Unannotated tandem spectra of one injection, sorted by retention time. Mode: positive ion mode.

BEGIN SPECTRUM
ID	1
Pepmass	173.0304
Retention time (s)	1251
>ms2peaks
150.014|100 / 122.020|35 / 132.004|22 / 149.940|5 / 173.031|4 / 99.004|4 / 109.102|4 / 131.930|4
137.060|3 / 148.977|2
END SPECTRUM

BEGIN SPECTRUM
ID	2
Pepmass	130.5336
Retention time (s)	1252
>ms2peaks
87.005|100 / 113.964|27 / 77.999|16 / 96.010|7 / 110.020|4 / 99.014|3
END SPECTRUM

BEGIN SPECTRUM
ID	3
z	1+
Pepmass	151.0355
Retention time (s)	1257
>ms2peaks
128.020|100 / 89.060|81 / 100.025|30 / 146.030|18 / 87.004|16 / 110.009|15 / 118.035|13 / 105.004|11
151.035|9 / 86.993|7 / 82.014|7 / 68.983|3 / 107.071|2 / 107.086|2
END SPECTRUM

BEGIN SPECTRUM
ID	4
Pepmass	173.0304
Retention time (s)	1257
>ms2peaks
150.014|100 / 122.020|34 / 132.004|24 / 173.030|6 / 149.941|5 / 99.004|4 / 109.102|4 / 131.930|3
137.060|2
END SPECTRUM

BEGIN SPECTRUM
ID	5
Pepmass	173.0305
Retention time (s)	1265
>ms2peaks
150.014|100 / 122.020|36 / 132.004|25 / 149.941|7 / 99.004|5 / 173.031|5 / 109.102|3 / 131.930|3
137.060|3 / 104.009|2
END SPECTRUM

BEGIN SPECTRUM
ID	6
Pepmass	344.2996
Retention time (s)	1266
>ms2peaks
241.236|100 / 240.232|28 / 166.095|14 / 165.091|12 / 344.299|8 / 180.074|5 / 137.060|5 / 165.054|4
303.119|4 / 138.063|3 / 179.070|3 / 89.060|3 / 166.058|3 / 327.203|3 / 133.086|2
END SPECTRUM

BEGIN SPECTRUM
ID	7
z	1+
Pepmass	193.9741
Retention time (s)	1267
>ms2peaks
170.973|100 / 141.971|40 / 130.017|39 / 135.044|33 / 153.054|31 / 108.962|25 / 170.959|16 / 152.949|16
142.978|15 / 125.060|14 / 59.050|13 / 148.027|11 / 58.066|5 / 156.958|5 / 82.934|5 / 60.053|4
111.969|4 / 129.979|3 / 163.070|3 / 112.006|3 / 93.034|3 / 64.016|2
END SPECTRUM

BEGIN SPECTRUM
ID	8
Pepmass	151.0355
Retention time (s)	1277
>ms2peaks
128.019|100 / 89.060|83 / 100.025|37 / 110.009|21 / 146.030|19 / 87.005|16 / 105.004|14 / 118.035|11
86.993|10 / 82.014|9 / 151.035|7 / 113.964|2 / 123.014|2 / 109.101|2 / 68.983|2 / 133.930|2
109.065|2 / 77.999|2
END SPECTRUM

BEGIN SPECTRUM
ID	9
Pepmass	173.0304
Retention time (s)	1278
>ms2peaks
150.014|100 / 122.020|33 / 132.004|26 / 173.031|5 / 149.940|5 / 99.004|4 / 109.101|3 / 131.930|2
137.059|2 / 90.977|2
END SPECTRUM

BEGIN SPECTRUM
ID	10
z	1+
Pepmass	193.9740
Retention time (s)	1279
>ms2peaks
170.973|100 / 135.044|43 / 130.017|40 / 141.970|38 / 108.962|19 / 170.959|19 / 142.979|18 / 152.947|17
58.066|12 / 111.969|6 / 148.027|6 / 60.053|5 / 112.007|5 / 156.958|5 / 59.050|5 / 82.934|4
107.960|4 / 135.117|3 / 153.033|3 / 98.894|2 / 190.153|2 / 123.969|2
END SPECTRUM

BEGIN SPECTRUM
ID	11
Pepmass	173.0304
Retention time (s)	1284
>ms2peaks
150.014|100 / 122.020|34 / 132.004|26 / 149.941|7 / 173.030|5 / 99.004|4 / 109.102|3 / 131.930|3
137.060|2
END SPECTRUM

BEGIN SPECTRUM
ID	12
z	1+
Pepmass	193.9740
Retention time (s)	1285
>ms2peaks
170.973|100 / 135.044|42 / 130.017|38 / 141.970|30 / 170.959|26 / 108.962|19 / 152.947|18 / 142.978|13
58.066|13 / 148.028|12 / 59.050|11 / 111.969|8 / 82.934|5 / 129.979|5 / 153.032|4 / 156.958|4
107.961|4 / 135.117|4 / 125.964|4 / 101.060|3 / 102.022|3 / 179.071|3
END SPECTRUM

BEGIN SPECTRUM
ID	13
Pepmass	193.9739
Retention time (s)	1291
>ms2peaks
170.973|100 / 130.017|48 / 163.071|34 / 135.044|33 / 141.970|32 / 134.068|26 / 108.962|23 / 166.095|20
179.069|19 / 162.063|19 / 170.959|19 / 58.066|17 / 142.978|17 / 152.948|14 / 59.050|11 / 148.027|10
82.934|6 / 111.969|6 / 153.033|5 / 107.960|4 / 147.957|4 / 101.060|3
END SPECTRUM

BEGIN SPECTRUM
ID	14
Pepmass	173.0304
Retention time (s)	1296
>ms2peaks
150.014|100 / 122.020|38 / 132.004|24 / 173.031|6 / 149.940|5 / 99.004|5 / 109.102|3 / 149.980|3
131.930|2 / 137.060|2
END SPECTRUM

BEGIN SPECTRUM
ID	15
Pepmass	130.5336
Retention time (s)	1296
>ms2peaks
87.005|100 / 113.964|25 / 77.999|16 / 96.010|7 / 110.020|4 / 99.014|2 / 74.097|2
END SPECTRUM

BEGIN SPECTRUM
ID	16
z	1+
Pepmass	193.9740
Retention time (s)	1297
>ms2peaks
170.973|100 / 135.044|40 / 130.017|35 / 141.971|29 / 108.962|25 / 170.959|24 / 58.066|18 / 142.978|17
152.948|15 / 59.050|13 / 111.969|12 / 148.027|9 / 101.060|4 / 156.958|4 / 64.017|3 / 147.957|3
107.961|3 / 152.963|3 / 135.117|3 / 82.933|3 / 140.882|2 / 60.054|2
END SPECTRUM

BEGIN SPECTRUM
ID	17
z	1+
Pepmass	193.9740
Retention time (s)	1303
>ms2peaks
170.973|100 / 130.017|43 / 135.044|36 / 141.971|28 / 170.959|25 / 108.961|22 / 142.979|19 / 59.050|15
152.948|15 / 58.066|13 / 148.027|12 / 111.969|6 / 147.957|6 / 112.007|5 / 82.934|5 / 60.053|4
107.961|4 / 156.957|4 / 101.060|4 / 135.117|4 / 129.980|3 / 152.962|3
END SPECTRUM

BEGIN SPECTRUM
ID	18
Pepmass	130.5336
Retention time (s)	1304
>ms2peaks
87.005|100 / 113.964|27 / 77.999|16 / 96.010|8 / 110.020|4 / 99.014|3 / 74.097|2
END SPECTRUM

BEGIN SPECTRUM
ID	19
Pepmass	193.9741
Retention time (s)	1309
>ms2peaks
170.973|100 / 130.017|46 / 135.044|42 / 141.970|39 / 170.959|28 / 108.961|26 / 152.949|18 / 58.066|16
142.978|16 / 148.027|14 / 59.050|12 / 111.969|6 / 152.963|5 / 112.007|5 / 60.053|5 / 135.117|4
155.976|4 / 64.016|4 / 82.934|4 / 101.061|3 / 147.957|3 / 129.979|3
END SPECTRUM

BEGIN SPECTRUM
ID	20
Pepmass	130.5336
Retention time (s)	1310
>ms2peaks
87.005|100 / 113.964|25 / 77.999|15 / 96.010|9 / 110.020|4 / 99.014|3 / 74.097|2
END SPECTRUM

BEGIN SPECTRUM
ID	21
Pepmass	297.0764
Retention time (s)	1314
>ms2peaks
100.076|100 / 232.928|26 / 72.045|14 / 297.076|14 / 250.939|12 / 214.917|6 / 204.934|3 / 116.053|3
186.923|2 / 255.944|2
END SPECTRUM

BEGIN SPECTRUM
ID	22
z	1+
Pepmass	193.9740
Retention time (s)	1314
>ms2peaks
170.973|100 / 130.017|47 / 141.971|38 / 135.044|31 / 170.959|22 / 108.961|21 / 142.978|16 / 58.066|15
59.050|14 / 152.948|13 / 148.027|6 / 111.969|6 / 112.007|5 / 101.060|4 / 129.979|4 / 147.957|4
82.934|3 / 152.963|3 / 134.001|3 / 128.106|2 / 135.117|2 / 57.890|2
END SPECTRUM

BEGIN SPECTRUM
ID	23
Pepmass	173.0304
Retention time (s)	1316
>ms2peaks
150.014|100 / 122.020|35 / 132.004|25 / 173.030|6 / 99.004|5 / 149.941|5 / 117.070|4 / 109.102|3
104.009|2 / 131.930|2
END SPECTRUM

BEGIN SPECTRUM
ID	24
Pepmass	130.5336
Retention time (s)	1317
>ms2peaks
87.005|100 / 113.964|27 / 77.999|16 / 96.010|8 / 99.014|3 / 110.020|3
END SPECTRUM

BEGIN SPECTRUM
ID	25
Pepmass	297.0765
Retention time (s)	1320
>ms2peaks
100.076|100 / 232.928|74 / 250.939|34 / 214.917|16 / 72.045|14 / 297.076|13 / 116.053|9 / 204.934|7
186.922|5 / 255.945|4 / 84.960|4 / 279.231|3 / 158.928|3 / 256.264|3 / 123.117|2
END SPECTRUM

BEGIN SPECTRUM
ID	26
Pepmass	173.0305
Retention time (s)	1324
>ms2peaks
150.014|100 / 122.020|33 / 132.004|21 / 173.031|5 / 99.004|5 / 149.941|5 / 131.930|3 / 109.102|3
END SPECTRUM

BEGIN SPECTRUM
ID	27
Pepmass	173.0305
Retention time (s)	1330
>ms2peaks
150.014|100 / 122.020|37 / 132.004|26 / 149.941|6 / 173.031|5 / 109.102|4 / 99.004|4 / 131.930|3
137.060|3
END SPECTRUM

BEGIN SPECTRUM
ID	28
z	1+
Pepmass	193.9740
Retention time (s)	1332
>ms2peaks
170.973|100 / 130.017|51 / 141.971|40 / 135.044|37 / 108.962|31 / 170.959|27 / 142.978|19 / 152.948|19
58.066|14 / 148.028|13 / 59.050|11 / 153.033|6 / 111.969|6 / 112.007|5 / 101.060|4 / 129.979|4
135.117|4 / 118.954|3 / 107.961|3 / 60.053|3 / 155.976|3 / 152.963|3
END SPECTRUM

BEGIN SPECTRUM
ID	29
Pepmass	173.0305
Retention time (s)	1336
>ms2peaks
150.014|100 / 122.020|32 / 132.004|24 / 149.941|6 / 173.030|6 / 99.004|5 / 131.930|3 / 109.102|3
END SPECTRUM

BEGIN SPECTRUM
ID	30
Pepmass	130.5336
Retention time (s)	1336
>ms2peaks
87.005|100 / 113.964|26 / 77.999|15 / 96.010|8 / 110.020|3 / 99.014|2
END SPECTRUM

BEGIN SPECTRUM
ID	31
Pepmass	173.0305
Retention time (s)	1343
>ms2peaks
150.014|100 / 122.020|34 / 132.004|18 / 173.030|5 / 99.004|5 / 149.940|4 / 131.930|3
END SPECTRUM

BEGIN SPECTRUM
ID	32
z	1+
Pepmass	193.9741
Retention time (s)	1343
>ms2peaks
170.973|100 / 130.017|44 / 135.044|40 / 141.971|37 / 108.961|24 / 170.959|21 / 152.948|16 / 142.978|15
111.969|13 / 58.066|13 / 59.050|12 / 148.027|11 / 112.007|6 / 147.957|5 / 101.060|5 / 153.032|4
156.958|4 / 152.962|4 / 129.979|4 / 82.934|4 / 191.889|3 / 102.023|3
END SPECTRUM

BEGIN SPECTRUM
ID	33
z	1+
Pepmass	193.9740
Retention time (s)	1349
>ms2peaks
170.973|100 / 141.971|42 / 130.017|37 / 135.044|37 / 108.961|19 / 142.978|17 / 58.066|17 / 170.959|15
152.949|15 / 59.050|12 / 82.934|10 / 101.060|6 / 111.969|5 / 133.929|5 / 148.028|5 / 135.117|5
118.955|4 / 112.007|4 / 107.961|4 / 156.957|3 / 129.979|3 / 105.041|3
END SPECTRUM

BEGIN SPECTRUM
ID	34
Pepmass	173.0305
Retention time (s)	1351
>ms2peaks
150.014|100 / 122.020|37 / 132.004|25 / 149.940|5 / 173.030|4 / 131.930|4 / 149.978|4 / 99.004|3
109.102|3 / 90.977|2
END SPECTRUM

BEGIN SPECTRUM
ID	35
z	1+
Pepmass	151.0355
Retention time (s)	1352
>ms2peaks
128.019|100 / 89.060|88 / 100.025|30 / 87.005|18 / 146.030|17 / 110.009|14 / 118.035|13 / 105.004|12
82.014|10 / 151.035|8 / 86.993|6 / 110.021|3 / 113.964|3 / 93.070|2 / 68.983|2 / 131.975|2
END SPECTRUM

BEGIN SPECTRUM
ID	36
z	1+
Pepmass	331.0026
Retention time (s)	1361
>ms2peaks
98.985|100 / 176.989|22 / 174.992|13 / 252.997|10 / 254.994|4 / 331.004|2
END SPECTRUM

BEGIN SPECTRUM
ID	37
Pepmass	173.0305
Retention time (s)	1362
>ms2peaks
150.014|100 / 122.020|31 / 132.004|23 / 149.940|6 / 173.030|5 / 99.004|4 / 109.101|4 / 131.930|3
149.979|3 / 104.009|2
END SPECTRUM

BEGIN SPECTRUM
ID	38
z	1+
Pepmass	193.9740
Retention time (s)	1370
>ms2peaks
170.973|100 / 141.971|46 / 130.017|42 / 135.044|40 / 170.959|27 / 108.961|24 / 152.948|14 / 142.978|14
59.050|11 / 148.027|10 / 60.053|6 / 163.071|6 / 58.066|6 / 156.957|6 / 134.068|5 / 82.934|4
153.032|4 / 135.117|4 / 179.070|4 / 193.973|3 / 111.969|3 / 74.065|3
END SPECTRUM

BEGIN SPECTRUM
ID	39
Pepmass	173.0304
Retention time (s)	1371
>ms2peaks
150.014|100 / 122.020|36 / 132.004|21 / 149.940|6 / 99.004|5 / 173.030|5 / 131.930|3 / 109.102|2
END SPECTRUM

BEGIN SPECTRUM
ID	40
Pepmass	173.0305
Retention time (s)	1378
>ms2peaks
150.014|100 / 122.020|37 / 132.004|24 / 149.940|7 / 173.030|5 / 99.004|4 / 131.930|3 / 109.102|3
104.009|2
END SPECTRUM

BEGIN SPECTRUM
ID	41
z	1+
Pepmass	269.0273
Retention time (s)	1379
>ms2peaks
116.053|100 / 148.025|38 / 88.022|23 / 72.081|4 / 59.991|3
END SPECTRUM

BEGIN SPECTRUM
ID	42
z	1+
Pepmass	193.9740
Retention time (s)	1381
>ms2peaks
170.973|100 / 135.044|43 / 141.971|39 / 130.017|31 / 108.961|25 / 152.948|15 / 170.960|15 / 58.066|14
142.978|14 / 59.050|11 / 148.027|10 / 60.053|6 / 101.060|5 / 135.117|5 / 155.975|4 / 118.955|3
111.968|3 / 112.006|3 / 159.922|3 / 178.102|3 / 147.958|3 / 71.930|2
END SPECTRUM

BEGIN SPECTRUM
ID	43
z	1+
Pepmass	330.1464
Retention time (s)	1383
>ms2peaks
330.146|100 / 315.123|35 / 98.985|29 / 283.096|17 / 287.127|13 / 299.127|8 / 179.071|7 / 265.904|6
237.909|5 / 90.977|5 / 220.935|5 / 176.083|4 / 255.101|4 / 174.992|4 / 151.075|3 / 288.921|3
284.105|2 / 164.083|2 / 313.144|2 / 277.217|2 / 175.995|2 / 254.001|1
END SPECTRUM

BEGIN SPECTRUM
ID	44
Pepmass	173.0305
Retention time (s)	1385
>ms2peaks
150.014|100 / 122.020|34 / 132.004|23 / 149.941|6 / 173.030|4 / 99.004|4 / 131.930|3 / 104.009|3
149.979|3 / 109.102|2 / 148.977|2
END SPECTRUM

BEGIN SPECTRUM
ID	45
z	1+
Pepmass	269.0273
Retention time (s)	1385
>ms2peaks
116.053|100 / 148.025|39 / 88.022|23 / 72.082|5 / 80.948|3 / 59.991|3
END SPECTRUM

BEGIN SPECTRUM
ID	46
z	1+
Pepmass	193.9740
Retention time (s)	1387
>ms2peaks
170.973|100 / 135.044|43 / 130.017|37 / 141.971|37 / 108.961|22 / 170.959|22 / 152.947|19 / 59.050|16
58.066|13 / 142.978|12 / 107.960|7 / 156.958|7 / 148.027|6 / 60.053|5 / 82.934|5 / 101.060|5
153.033|4 / 111.969|3 / 129.979|3 / 129.020|3
END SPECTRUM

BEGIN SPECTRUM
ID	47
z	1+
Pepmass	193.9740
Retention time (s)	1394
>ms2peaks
170.973|100 / 135.044|46 / 130.017|45 / 141.971|38 / 170.959|27 / 108.962|19 / 59.050|17 / 152.949|17
142.979|15 / 148.027|14 / 58.066|12 / 134.068|6 / 162.064|6 / 156.958|5 / 101.060|5 / 107.960|5
111.968|4 / 166.095|4 / 163.071|4 / 60.053|3 / 153.033|3 / 170.219|3
END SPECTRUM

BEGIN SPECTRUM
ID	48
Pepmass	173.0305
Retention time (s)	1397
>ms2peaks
150.014|100 / 122.020|33 / 132.004|24 / 149.941|6 / 99.004|5 / 173.030|4 / 131.930|3 / 137.060|2
109.101|2
END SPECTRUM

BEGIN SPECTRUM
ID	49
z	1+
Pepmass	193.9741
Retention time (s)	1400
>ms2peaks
170.973|100 / 135.044|45 / 141.970|45 / 130.017|44 / 170.959|25 / 152.948|23 / 108.961|22 / 142.978|18
59.050|15 / 148.028|15 / 58.066|12 / 107.960|6 / 111.969|6 / 135.117|5 / 101.060|4 / 156.958|4
129.020|4 / 165.994|3 / 176.107|3 / 152.961|3 / 60.053|3 / 66.913|3
END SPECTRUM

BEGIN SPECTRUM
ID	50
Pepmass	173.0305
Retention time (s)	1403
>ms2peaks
150.014|100 / 122.020|36 / 132.004|25 / 99.004|7 / 149.940|5 / 173.031|4 / 109.102|3 / 131.930|3
END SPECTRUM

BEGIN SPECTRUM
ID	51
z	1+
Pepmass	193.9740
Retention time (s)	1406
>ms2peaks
170.973|100 / 130.017|46 / 141.971|40 / 135.044|39 / 108.962|26 / 170.959|24 / 142.978|21 / 152.949|20
58.066|17 / 148.028|12 / 59.050|10 / 111.968|5 / 112.007|4 / 156.957|4 / 129.980|4 / 135.117|4
64.017|3 / 101.060|3 / 152.962|3 / 119.071|3 / 73.010|3 / 62.027|2
END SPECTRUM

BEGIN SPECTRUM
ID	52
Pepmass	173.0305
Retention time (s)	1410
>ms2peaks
150.014|100 / 122.020|35 / 132.004|28 / 173.030|6 / 149.941|6 / 99.004|5 / 131.930|4 / 109.102|3
END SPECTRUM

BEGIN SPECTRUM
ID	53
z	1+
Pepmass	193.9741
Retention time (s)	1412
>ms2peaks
170.973|100 / 130.017|52 / 135.044|49 / 141.971|48 / 108.962|26 / 170.959|24 / 142.978|22 / 152.948|19
59.050|17 / 58.066|15 / 148.028|14 / 101.060|6 / 112.006|6 / 156.958|5 / 125.965|4 / 82.934|4
111.969|4 / 64.017|4 / 143.975|3 / 60.053|3 / 61.055|3
END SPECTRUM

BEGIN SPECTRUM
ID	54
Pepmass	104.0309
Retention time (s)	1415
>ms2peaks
58.066|100 / 87.045|48 / 60.958|17 / 86.061|16 / 69.034|10 / 81.015|10 / 60.082|9 / 90.020|8
END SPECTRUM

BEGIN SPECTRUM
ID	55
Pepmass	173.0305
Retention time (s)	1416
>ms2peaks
150.014|100 / 122.020|34 / 132.004|26 / 173.030|6 / 149.941|6 / 99.004|4 / 109.102|3 / 131.930|3
104.009|2
END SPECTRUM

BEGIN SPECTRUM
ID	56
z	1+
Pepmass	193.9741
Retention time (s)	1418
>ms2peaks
170.973|100 / 130.017|42 / 135.044|37 / 141.971|35 / 170.959|28 / 108.962|23 / 152.948|19 / 142.979|14
59.050|14 / 58.066|14 / 148.028|12 / 156.958|11 / 101.060|6 / 60.053|5 / 64.017|5 / 155.975|5
82.934|4 / 111.969|4 / 125.964|4 / 152.963|4 / 129.979|3 / 190.063|2
END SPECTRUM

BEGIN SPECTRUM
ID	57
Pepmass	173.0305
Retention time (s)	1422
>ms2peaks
150.014|100 / 122.020|33 / 132.004|24 / 149.941|7 / 99.004|5 / 173.030|5 / 109.102|3 / 131.930|3
104.010|3
END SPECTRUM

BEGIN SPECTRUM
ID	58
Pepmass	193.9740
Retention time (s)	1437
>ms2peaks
170.973|100 / 130.017|49 / 135.044|42 / 141.971|34 / 163.071|26 / 170.959|25 / 134.069|21 / 108.962|21
166.095|21 / 152.948|20 / 59.050|17 / 162.063|16 / 142.978|15 / 58.066|14 / 148.027|12 / 101.060|11
179.069|6 / 111.969|5 / 156.958|5 / 60.053|5 / 64.017|4 / 177.114|4
END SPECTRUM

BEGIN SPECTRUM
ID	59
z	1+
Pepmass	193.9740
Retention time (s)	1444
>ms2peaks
170.973|100 / 130.017|40 / 135.044|38 / 141.971|27 / 170.959|24 / 108.961|19 / 152.949|17 / 58.066|17
142.978|15 / 59.050|8 / 60.053|6 / 148.028|6 / 135.117|5 / 111.969|5 / 156.958|4 / 153.033|4
101.060|4 / 155.974|3 / 107.960|3 / 177.114|3 / 102.949|3 / 82.934|3
END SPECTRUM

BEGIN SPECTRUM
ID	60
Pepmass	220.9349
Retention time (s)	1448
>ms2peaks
90.977|100 / 203.107|8 / 59.050|4 / 87.044|3 / 198.000|3 / 137.060|3 / 101.060|2
END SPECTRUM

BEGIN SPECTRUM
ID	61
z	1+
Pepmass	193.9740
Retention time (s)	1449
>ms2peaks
170.973|100 / 130.017|49 / 135.044|43 / 141.970|37 / 170.958|29 / 108.962|29 / 152.948|28 / 142.978|21
59.050|19 / 58.066|15 / 148.027|12 / 101.060|7 / 107.960|6 / 177.114|5 / 147.957|5 / 156.957|4
112.007|4 / 135.117|4 / 129.022|3 / 129.978|3 / 155.976|3 / 89.031|3
END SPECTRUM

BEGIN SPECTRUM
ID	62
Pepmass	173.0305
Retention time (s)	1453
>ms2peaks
150.014|100 / 122.020|33 / 132.004|23 / 173.031|5 / 99.004|4 / 149.941|4 / 131.930|4 / 109.102|3
149.980|2 / 145.036|2
END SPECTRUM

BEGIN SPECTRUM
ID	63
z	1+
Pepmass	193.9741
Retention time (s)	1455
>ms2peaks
170.973|100 / 135.044|44 / 130.017|43 / 141.970|37 / 170.959|30 / 108.962|22 / 152.948|18 / 142.978|17
58.066|12 / 59.050|12 / 148.028|12 / 82.934|5 / 112.007|5 / 60.053|4 / 135.117|4 / 102.022|4
101.060|4 / 125.964|4 / 111.969|4 / 152.962|3 / 115.074|3 / 107.960|3
END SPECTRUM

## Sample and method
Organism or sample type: Piper nigrum
MS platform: Q Exactive
Study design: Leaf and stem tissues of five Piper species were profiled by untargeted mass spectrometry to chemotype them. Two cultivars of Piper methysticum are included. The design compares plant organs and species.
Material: leaf
Title: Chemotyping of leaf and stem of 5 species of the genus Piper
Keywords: piper
Repository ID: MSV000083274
